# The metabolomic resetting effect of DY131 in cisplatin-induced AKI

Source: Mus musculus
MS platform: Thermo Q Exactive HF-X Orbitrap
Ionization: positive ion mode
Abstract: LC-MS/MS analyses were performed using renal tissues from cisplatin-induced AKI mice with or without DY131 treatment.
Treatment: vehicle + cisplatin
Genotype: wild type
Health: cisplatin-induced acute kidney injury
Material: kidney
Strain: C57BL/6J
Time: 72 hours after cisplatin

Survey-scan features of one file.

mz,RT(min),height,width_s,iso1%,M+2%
211.2,10.16,1.7e4,13,-,-
253.2,10.16,1.3e4,10,-,-
334.1,10.16,8.3e3,22,-,-
264.2,10.16,7.0e3,23,-,-
332.1,10.16,6.8e3,27,-,-
386.1,10.18,2.7e4,39,-,-
197.2,10.18,1.9e4,10,-,-
302.1,10.18,1.3e4,65,-,-
611.2,10.18,5.4e3,10,-,-
183.1,10.19,1.6e4,14,-,-
279.1,10.19,1.1e4,13,-,-
323.2,10.19,8.9e3,11,-,-
265.1,10.21,2.6e4,40,-,-
164.1,10.21,9.5e3,18,-,-
304.1,10.21,7.8e3,23,-,-
387.1,10.23,5.4e3,27,-,-
222.1,10.24,3.7e4,19,-,-
247.1,10.28,8.6e3,8,-,-
230.2,10.28,5.4e3,12,-,-
235.2,10.29,6.6e3,10,-,-
248.1,10.29,5.5e3,36,-,-
225.2,10.31,4.5e4,26,-,-
268.1,10.33,9.4e4,4,-,-
260.2,10.33,5.7e3,6,-,-
758.2,10.33,3.7e3,8,-,-
256.3,10.34,9.7e4,15,-,-
538.2,10.34,4.4e3,7,-,-
329.2,10.36,6.0e3,5,-,-
200.1,10.38,2.0e4,25,24,-
265.1,10.39,2.7e4,13,-,-
173.1,10.39,1.4e4,7,-,-
323.1,10.39,7.1e3,5,-,-
251.2,10.39,6.4e3,53,-,-
282.2,10.39,5.7e3,18,-,-
76.1,10.39,4.7e3,5,-,-
278.1,10.41,1.4e4,21,-,-
183.1,10.41,1.3e4,10,-,-
346.9,10.41,9.6e3,37,-,-
247.1,10.45,1.0e4,8,-,-
103.1,10.46,8.2e3,18,-,-
221.1,10.46,7.0e3,8,-,-
198.1,10.48,1.0e4,5,-,-
145.1,10.48,7.0e3,38,-,-
173.1,10.49,1.1e4,7,-,-
244.9,10.49,5.2e3,42,-,-
240.2,10.49,3.8e3,17,-,-
223.0,10.51,4.9e3,10,-,-
260.2,10.51,3.4e3,11,-,-
346.1,10.53,1.2e4,26,-,-
198.1,10.53,7.2e3,4,-,-
269.1,10.53,7.1e3,24,-,-
898.8,10.53,5.1e3,17,-,-
329.2,10.53,4.6e3,10,-,-
230.2,10.53,4.1e3,7,-,-
310.2,10.55,3.1e4,11,-,-
161.1,10.55,9.8e3,12,-,-
164.1,10.55,8.3e3,17,-,-
140.1,10.56,6.7e4,32,-,-
173.1,10.56,1.6e4,8,-,-
247.1,10.56,1.4e4,13,-,-
279.2,10.56,7.3e3,53,-,-
363.0,10.56,6.4e3,47,-,-
183.1,10.58,1.5e4,7,-,-
900.8,10.58,1.0e4,18,62,-
323.2,10.58,5.9e3,15,-,-
137.0,10.60,5.8e4,8,-,-
153.1,10.60,5.4e4,8,-,-
208.2,10.61,1.6e5,12,-,-
212.2,10.61,5.3e4,11,-,-
792.6,10.61,4.5e4,5,39,-
758.6,10.61,3.4e4,5,41,-
806.6,10.61,3.4e4,5,57,-
782.6,10.61,2.3e4,5,-,-
784.6,10.61,1.4e4,7,-,-
496.3,10.61,1.2e4,11,-,-
786.6,10.61,1.2e4,5,-,-
198.1,10.61,8.9e3,4,-,-
166.1,10.63,1.8e4,4,-,-
924.7,10.63,5.4e3,11,-,-
310.2,10.65,3.9e4,5,-,-
142.1,10.65,2.1e4,13,-,-
161.1,10.65,1.0e4,7,-,-
907.8,10.65,6.9e3,21,-,-
140.1,10.66,7.3e4,6,-,-
903.8,10.66,1.4e4,24,-,-
877.8,10.66,7.0e3,10,-,-
124.0,10.70,3.7e4,33,-,-
131.1,10.70,1.0e4,17,-,-
221.1,10.70,4.7e3,15,-,-
902.8,10.71,2.2e4,29,-,-
876.8,10.71,8.9e3,27,-,-
923.7,10.71,6.4e3,20,-,-
323.2,10.71,5.8e3,13,-,-
272.1,10.71,4.4e3,14,-,-
297.2,10.71,4.3e3,28,-,-
153.1,10.73,5.3e4,10,-,-
310.2,10.73,2.9e4,5,-,-
203.1,10.73,3.5e3,10,-,-
208.2,10.75,1.6e5,12,-,-
212.2,10.75,7.2e4,9,-,-
278.1,10.75,9.6e3,10,-,-
904.8,10.75,8.5e3,21,-,-
198.1,10.75,8.3e3,12,-,-
186.1,10.76,7.5e3,9,-,-
392.2,10.81,6.1e3,10,-,-
298.1,10.81,5.5e3,25,-,-
309.2,10.81,4.4e3,6,-,-
612.2,10.81,3.5e3,7,-,-
142.1,10.83,2.3e4,6,-,-
247.1,10.83,1.4e4,15,-,-
97.1,10.85,8.6e4,9,-,-
177.1,10.85,2.0e4,8,-,-
307.1,10.85,6.0e3,43,-,-
235.2,10.86,6.3e3,33,-,-
95.1,10.88,3.8e4,8,-,-
611.2,10.88,7.5e3,37,-,-
153.1,10.90,5.2e4,8,-,-
81.0,10.90,8.8e3,54,-,-
285.0,10.90,4.6e3,8,-,-
104.1,10.91,2.6e5,53,-,-
219.0,10.91,6.9e3,7,-,-
315.1,10.91,5.4e3,9,-,-
208.2,10.93,1.7e5,7,-,-
142.1,10.93,4.4e4,6,-,-
224.2,10.93,1.3e4,8,-,-
291.1,10.93,1.0e4,22,-,-
318.9,10.93,4.8e3,7,-,-
113.1,10.95,7.6e4,6,-,-
312.1,10.95,1.6e4,8,-,-
200.1,10.95,1.4e4,17,-,-
164.1,10.95,8.8e3,16,-,-
298.2,10.95,7.3e3,24,-,-
194.2,10.96,9.9e4,44,-,-
85.0,10.96,2.2e4,13,-,-
198.1,10.96,9.4e3,16,-,-
160.9,10.98,2.0e4,12,-,-
241.0,10.98,7.2e3,30,-,-
72.1,10.98,5.9e3,42,-,-
198.2,11.01,1.3e4,9,-,-
224.2,11.03,1.9e4,8,-,-
164.1,11.03,1.0e4,4,-,-
538.2,11.03,7.3e3,26,-,-
223.1,11.03,7.2e3,33,-,-
247.1,11.04,1.4e4,6,-,-
197.1,11.04,1.1e4,14,-,-
81.0,11.04,8.4e3,7,-,-
381.2,11.04,6.1e3,13,-,-
167.2,11.06,7.1e4,10,-,-
208.2,11.07,2.1e5,31,-,-
212.2,11.07,1.2e5,19,-,-
97.1,11.07,1.1e5,14,-,-
187.1,11.07,4.9e4,35,-,-
258.1,11.07,4.4e4,26,-,-
269.1,11.07,1.6e4,11,-,-
251.0,11.07,1.3e4,36,-,-
611.2,11.07,7.7e3,10,-,-
194.2,11.09,1.1e5,9,-,-
95.1,11.09,5.2e4,20,-,-
206.1,11.09,1.7e4,20,-,-
150.1,11.09,1.3e4,19,-,-
338.1,11.09,1.3e4,27,-,-
184.2,11.09,1.1e4,8,-,-
231.0,11.09,1.1e4,30,-,-
433.3,11.09,8.1e3,44,-,-
224.2,11.11,1.9e4,9,-,-
432.2,11.11,1.1e4,25,-,-
223.0,11.11,6.0e3,19,-,-
182.1,11.12,3.4e4,27,-,-
177.1,11.12,2.1e4,26,-,-
524.4,11.12,1.0e4,21,-,-
229.1,11.12,9.5e3,31,-,-
793.6,11.14,1.3e4,11,-,-
766.5,11.14,7.7e3,6,-,-
200.1,11.15,1.2e4,13,-,-
81.0,11.15,9.9e3,21,-,-
169.1,11.17,2.1e5,9,-,-
94.1,11.17,6.6e4,64,-,-
108.1,11.17,5.3e4,15,-,-
141.1,11.17,3.8e4,27,-,-
179.1,11.17,1.9e4,25,-,-
292.2,11.17,1.0e4,21,-,-
196.1,11.17,8.4e3,19,-,-
304.1,11.17,7.0e3,39,-,-
352.3,11.17,6.7e3,12,-,-
226.2,11.18,1.3e5,9,16,-
142.1,11.18,8.2e4,18,-,-
256.3,11.18,5.7e4,16,18,-
179.0,11.18,2.0e4,26,-,-
197.1,11.18,1.3e4,14,-,-
759.6,11.18,1.3e4,48,-,-
240.0,11.18,9.0e3,13,-,-
241.1,11.20,1.2e4,27,-,-
203.0,11.20,8.4e3,35,-,-
212.2,11.22,1.3e5,9,-,-
85.1,11.22,2.6e4,15,-,-
265.1,11.22,1.1e4,33,-,-
284.0,11.22,5.3e3,12,-,-
104.1,11.23,2.3e5,19,-,-
268.1,11.23,2.5e4,45,-,-
272.1,11.23,7.7e3,15,-,-
